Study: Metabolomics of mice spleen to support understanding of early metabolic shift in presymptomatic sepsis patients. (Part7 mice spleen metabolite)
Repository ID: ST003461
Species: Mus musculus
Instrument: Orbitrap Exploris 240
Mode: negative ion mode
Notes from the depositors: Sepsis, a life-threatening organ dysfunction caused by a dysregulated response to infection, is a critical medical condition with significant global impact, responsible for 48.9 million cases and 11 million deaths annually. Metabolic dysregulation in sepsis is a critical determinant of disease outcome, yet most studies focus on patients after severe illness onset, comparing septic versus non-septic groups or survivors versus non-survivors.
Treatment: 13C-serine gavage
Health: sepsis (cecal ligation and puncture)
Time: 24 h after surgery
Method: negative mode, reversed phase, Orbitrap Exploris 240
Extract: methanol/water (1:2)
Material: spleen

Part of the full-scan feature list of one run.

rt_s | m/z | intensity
147 | 221.842 | 1.3e5
147 | 160.842 | 3.7e5
147 | 126.881 | 1.4e5
147 | 164.836 | 1.3e5
147 | 170.871 | 1.3e5
147 | 187.861 | 1.1e5
147 | 128.878 | 1.0e5
147 | 256.955 | 9.7e4
147 | 183.848 | 9.7e4
147 | 257.914 | 8.2e4
147 | 231.871 | 7.5e4
147 | 339.838 | 6.2e4
147 | 189.858 | 6.1e4
147 | 185.845 | 6.1e4
147 | 238.858 | 6.0e4
148 | 134.988 | 9.9e4
149 | 359.996 | 9.8e4
149 | 403.105 | 8.0e4
149 | 358.988 | 8.0e4
149 | 358.107 | 7.2e4
151 | 229.874 | 2.1e5
151 | 219.845 | 2.0e5
152 | 89.024 | 3.6e5
152 | 165.844 | 7.4e4
152 | 85.947 | 6.7e4
153 | 102.934 | 6.8e4
154 | 100.934 | 2.9e5
155 | 102.949 | 3.3e5
155 | 313.953 | 6.0e4
157 | 132.868 | 4.9e5
157 | 134.865 | 4.1e5
157 | 136.863 | 1.5e5
157 | 157.872 | 1.4e5
157 | 228.968 | 2.0e5
157 | 217.931 | 1.3e5
157 | 227.960 | 1.1e5
157 | 262.015 | 8.5e4
157 | 290.010 | 7.9e4
157 | 253.909 | 7.4e4
157 | 312.911 | 7.4e4
157 | 373.890 | 6.7e4
158 | 254.897 | 5.1e5
158 | 272.958 | 4.1e5
158 | 288.877 | 3.9e5
158 | 298.906 | 2.1e5
158 | 218.939 | 2.0e5
158 | 345.966 | 1.3e5
158 | 292.871 | 1.1e5
158 | 309.989 | 1.0e5
158 | 257.819 | 8.8e4
158 | 255.822 | 8.8e4
158 | 256.894 | 8.7e4
158 | 208.910 | 7.5e4
158 | 244.963 | 7.1e4
158 | 220.936 | 6.8e4
158 | 234.934 | 6.8e4
159 | 243.062 | 7.1e4
160 | 100.934 | 5.2e5
160 | 129.936 | 3.6e5
160 | 304.145 | 1.4e5
160 | 85.947 | 1.1e5
160 | 210.958 | 7.6e4
160 | 271.057 | 8.0e4
160 | 289.068 | 7.6e4
162 | 68.996 | 4.5e5
162 | 102.949 | 2.9e5
162 | 183.848 | 6.6e4
162 | 344.866 | 6.2e4
163 | 155.874 | 2.1e5
163 | 239.903 | 1.5e5
163 | 180.900 | 1.5e5
163 | 403.105 | 1.4e5
163 | 358.107 | 1.1e5
163 | 172.868 | 9.7e4
163 | 128.878 | 9.6e4
163 | 164.836 | 8.5e4
163 | 187.861 | 7.6e4
163 | 393.076 | 7.2e4
163 | 189.858 | 6.9e4
166 | 412.069 | 7.5e4
167 | 367.071 | 6.2e4
169 | 210.879 | 6.0e4
170 | 137.899 | 5.3e5
170 | 68.996 | 3.7e5
170 | 123.902 | 1.6e5
170 | 283.856 | 6.8e4
170 | 205.840 | 5.3e5
170 | 161.850 | 2.2e5
170 | 163.847 | 2.2e5
170 | 219.863 | 2.1e5
170 | 187.874 | 1.9e5
170 | 209.834 | 1.8e5
170 | 129.867 | 1.6e5
170 | 189.871 | 1.3e5
170 | 238.875 | 1.3e5
170 | 293.885 | 1.2e5
170 | 148.879 | 8.8e4
170 | 228.846 | 7.7e4
170 | 119.908 | 7.2e4
170 | 145.881 | 6.3e4
171 | 213.873 | 1.1e5
172 | 100.934 | 3.4e5
173 | 133.907 | 1.1e5
173 | 102.934 | 7.1e4
173 | 338.859 | 6.3e4
174 | 89.024 | 3.2e5
174 | 290.136 | 6.1e4
175 | 322.045 | 1.9e5
176 | 308.162 | 1.6e5
176 | 465.787 | 1.2e5
177 | 102.949 | 3.0e5
177 | 102.934 | 7.6e4
179 | 179.936 | 1.5e5
179 | 263.071 | 1.4e5
182 | 68.996 | 4.0e5
183 | 102.949 | 2.9e5
183 | 344.031 | 1.0e5
183 | 334.003 | 6.3e4
184 | 286.026 | 1.6e5
184 | 275.997 | 1.2e5
185 | 311.974 | 5.1e5
185 | 68.996 | 5.1e5
185 | 287.034 | 8.9e4
185 | 289.034 | 6.7e4
187 | 275.919 | 9.5e4
187 | 303.913 | 9.1e4
190 | 317.937 | 7.8e4
192 | 89.024 | 3.2e5
193 | 123.902 | 1.8e5
193 | 123.878 | 1.1e5
193 | 252.916 | 8.4e4
193 | 143.884 | 8.4e4
193 | 265.890 | 8.9e4
193 | 242.887 | 6.4e4
194 | 288.157 | 9.9e4
195 | 322.045 | 1.9e5
195 | 141.912 | 6.3e4
196 | 304.145 | 1.7e5
199 | 134.865 | 3.3e5
199 | 136.863 | 1.3e5
199 | 89.024 | 3.3e5
199 | 230.115 | 1.3e5
199 | 339.838 | 7.6e4
200 | 366.943 | 3.5e5
200 | 402.920 | 1.0e5
201 | 387.001 | 3.1e5
201 | 288.084 | 2.5e5
201 | 376.972 | 2.1e5
201 | 276.102 | 1.4e5
201 | 404.917 | 1.1e5
201 | 278.055 | 1.0e5
201 | 102.934 | 7.3e4
201 | 145.941 | 6.0e4
202 | 249.091 | 2.0e5
203 | 102.949 | 3.3e5
203 | 128.878 | 8.9e4
206 | 89.024 | 3.3e5
206 | 189.871 | 1.2e5
207 | 205.840 | 5.2e5
207 | 207.837 | 5.0e5
207 | 100.934 | 3.2e5
207 | 129.936 | 2.7e5
207 | 163.847 | 2.1e5
207 | 161.850 | 2.0e5
207 | 187.874 | 1.9e5
207 | 123.902 | 1.7e5
207 | 209.834 | 1.7e5
207 | 153.913 | 1.7e5
207 | 129.867 | 1.5e5
207 | 238.875 | 1.2e5
207 | 144.923 | 1.1e5
207 | 293.885 | 1.1e5
207 | 173.926 | 1.0e5
207 | 123.878 | 9.7e4
207 | 143.884 | 8.5e4
207 | 439.096 | 8.2e4
207 | 165.844 | 7.1e4
207 | 85.947 | 6.9e4
207 | 210.879 | 6.6e4
207 | 228.846 | 6.5e4
207 | 220.909 | 6.4e4
207 | 119.907 | 6.1e4
208 | 213.873 | 1.2e5
209 | 244.130 | 3.3e5
209 | 89.024 | 3.1e5
210 | 248.904 | 9.2e4
210 | 302.147 | 6.1e4
211 | 102.934 | 7.4e4
212 | 102.949 | 2.6e5
212 | 68.996 | 4.1e5
212 | 203.104 | 3.2e5
212 | 272.010 | 1.1e5
213 | 318.016 | 3.7e5
213 | 307.987 | 3.2e5
213 | 297.958 | 2.7e5
213 | 261.981 | 7.7e4
213 | 273.018 | 7.2e4
217 | 323.029 | 1.3e5
218 | 352.853 | 6.7e4
221 | 453.786 | 6.1e4
222 | 163.941 | 2.1e5
222 | 307.856 | 1.4e5
222 | 656.715 | 1.0e5
222 | 102.934 | 7.9e4
223 | 494.790 | 7.5e4
224 | 223.902 | 1.5e5
224 | 226.901 | 7.2e4
224 | 265.890 | 1.0e5
224 | 169.907 | 7.3e4
224 | 242.887 | 6.6e4
224 | 283.856 | 6.4e4
226 | 389.053 | 6.0e4
227 | 165.005 | 2.9e5
229 | 389.003 | 1.2e5
230 | 596.882 | 1.3e5
230 | 358.104 | 8.7e4
230 | 128.878 | 8.5e4
230 | 287.987 | 7.3e4
230 | 421.948 | 6.6e4
230 | 406.104 | 4.1e5
230 | 264.981 | 3.4e5
230 | 276.019 | 3.3e5
230 | 231.020 | 3.0e5
230 | 474.092 | 2.5e5
230 | 342.997 | 2.4e5
230 | 316.109 | 2.1e5
230 | 433.949 | 2.0e5
230 | 428.086 | 1.9e5
230 | 265.989 | 1.7e5
230 | 350.070 | 1.6e5
230 | 126.881 | 1.4e5
230 | 220.991 | 1.3e5
230 | 321.015 | 1.2e5
230 | 284.026 | 1.2e5
230 | 254.952 | 1.2e5
230 | 266.978 | 1.1e5
230 | 273.015 | 1.0e5
230 | 491.194 | 9.8e4
230 | 445.188 | 8.3e4
230 | 332.969 | 7.4e4
230 | 187.861 | 6.8e4
230 | 256.948 | 6.4e4
230 | 392.945 | 6.1e4
230 | 255.960 | 6.1e4
230 | 267.986 | 5.9e4
231 | 102.949 | 3.2e5
232 | 162.839 | 2.1e5
234 | 187.874 | 1.7e5
234 | 197.808 | 1.0e5
234 | 228.846 | 6.9e4
235 | 129.936 | 5.3e5
235 | 205.840 | 5.1e5
235 | 116.929 | 3.4e5
235 | 144.923 | 2.5e5
235 | 173.926 | 2.1e5
235 | 161.850 | 2.0e5
235 | 163.847 | 2.0e5
235 | 209.834 | 1.7e5
235 | 119.908 | 1.6e5
235 | 129.867 | 1.5e5
235 | 85.947 | 1.3e5
235 | 293.885 | 1.2e5
235 | 123.878 | 1.1e5
235 | 265.890 | 1.0e5
235 | 143.884 | 9.4e4
235 | 252.916 | 9.0e4
235 | 115.921 | 8.7e4
235 | 101.934 | 8.6e4
235 | 165.844 | 8.4e4
235 | 195.811 | 8.0e4
235 | 163.897 | 7.1e4
235 | 134.895 | 6.6e4
235 | 99.926 | 6.6e4
235 | 283.856 | 6.4e4
235 | 130.936 | 6.4e4
236 | 336.859 | 1.6e5
237 | 511.793 | 1.4e5
237 | 656.715 | 9.8e4
237 | 102.934 | 7.6e4
238 | 123.902 | 1.8e5
238 | 213.873 | 1.0e5
238 | 352.853 | 6.4e4
238 | 199.899 | 1.9e5
238 | 220.909 | 6.5e4
239 | 162.893 | 8.3e4
241 | 294.110 | 1.1e5
241 | 380.224 | 3.3e5
241 | 275.044 | 2.6e5
241 | 426.230 | 2.1e5
241 | 353.060 | 1.6e5
241 | 331.078 | 1.5e5
241 | 332.031 | 1.4e5
241 | 444.011 | 1.3e5
241 | 241.083 | 1.3e5
241 | 399.065 | 1.2e5
241 | 494.218 | 1.1e5
241 | 265.015 | 9.0e4
241 | 277.041 | 8.6e4
241 | 427.183 | 7.8e4
241 | 231.054 | 7.3e4
241 | 343.031 | 6.2e4
241 | 267.012 | 6.1e4
242 | 286.081 | 2.0e5
242 | 284.066 | 1.4e5
242 | 322.003 | 1.1e5
242 | 276.052 | 1.0e5
242 | 379.218 | 1.0e5
242 | 606.944 | 9.7e4
242 | 189.040 | 8.1e4
242 | 294.088 | 7.5e4
242 | 283.077 | 6.1e4
242 | 425.224 | 6.0e4
243 | 132.868 | 3.7e5
243 | 134.865 | 2.8e5
243 | 162.839 | 2.5e5
243 | 160.842 | 2.3e5
243 | 136.910 | 1.5e5
243 | 126.881 | 1.4e5
243 | 136.863 | 1.2e5
243 | 128.878 | 9.3e4
243 | 164.836 | 7.1e4
243 | 187.861 | 6.6e4
246 | 223.902 | 1.6e5
246 | 303.914 | 9.9e4
247 | 129.936 | 2.3e5
247 | 219.863 | 1.9e5
247 | 233.931 | 1.5e5
247 | 238.875 | 1.4e5
247 | 133.907 | 1.1e5
247 | 248.904 | 1.1e5
247 | 275.919 | 9.1e4
247 | 91.912 | 8.7e4
247 | 242.887 | 7.6e4
247 | 102.934 | 7.5e4
248 | 101.941 | 1.7e5
248 | 158.908 | 7.3e4
249 | 264.981 | 3.6e5
249 | 342.997 | 2.4e5
249 | 596.882 | 1.6e5
249 | 143.935 | 1.5e5
249 | 266.978 | 1.2e5
249 | 389.003 | 1.2e5
249 | 146.931 | 6.2e4
249 | 292.000 | 6.2e4
249 | 213.918 | 6.1e4
249 | 102.949 | 3.4e5
249 | 321.015 | 2.8e5
249 | 166.051 | 1.4e5
249 | 273.015 | 1.3e5
249 | 370.161 | 6.8e4
250 | 433.948 | 4.0e5
250 | 220.991 | 2.9e5
250 | 681.971 | 1.3e5
250 | 103.920 | 1.2e5
250 | 89.941 | 1.2e5
250 | 387.943 | 1.1e5
250 | 377.089 | 9.8e4
250 | 349.868 | 9.2e4
250 | 608.122 | 8.9e4
251 | 852.300 | 2.9e5
251 | 489.199 | 1.4e5
251 | 937.389 | 1.0e5
251 | 396.076 | 8.5e4
251 | 314.114 | 8.4e4
251 | 229.025 | 7.8e4
251 | 314.094 | 6.9e4
251 | 571.132 | 6.6e4
251 | 350.070 | 4.6e5
251 | 284.026 | 4.4e5
251 | 358.104 | 4.1e5
251 | 377.151 | 2.6e5
251 | 559.181 | 2.1e5
251 | 363.107 | 1.7e5
251 | 317.021 | 1.6e5
251 | 519.038 | 1.5e5
251 | 481.165 | 1.5e5
251 | 306.080 | 1.3e5
251 | 232.029 | 1.3e5
251 | 462.240 | 1.2e5
251 | 507.037 | 1.2e5
251 | 257.957 | 1.1e5
251 | 369.115 | 1.1e5
251 | 248.023 | 1.1e5
251 | 421.948 | 1.0e5
251 | 722.213 | 1.0e5
251 | 508.184 | 1.0e5
251 | 219.983 | 9.8e4
251 | 274.023 | 9.8e4
251 | 401.198 | 8.1e4
251 | 767.060 | 7.8e4
251 | 256.031 | 7.2e4
251 | 213.010 | 7.0e4
251 | 230.012 | 7.0e4
251 | 807.303 | 6.4e4
252 | 89.024 | 4.1e5
252 | 404.109 | 1.9e5
252 | 255.960 | 1.7e5
252 | 87.925 | 1.0e5
252 | 130.087 | 1.0e5
252 | 222.988 | 8.9e4
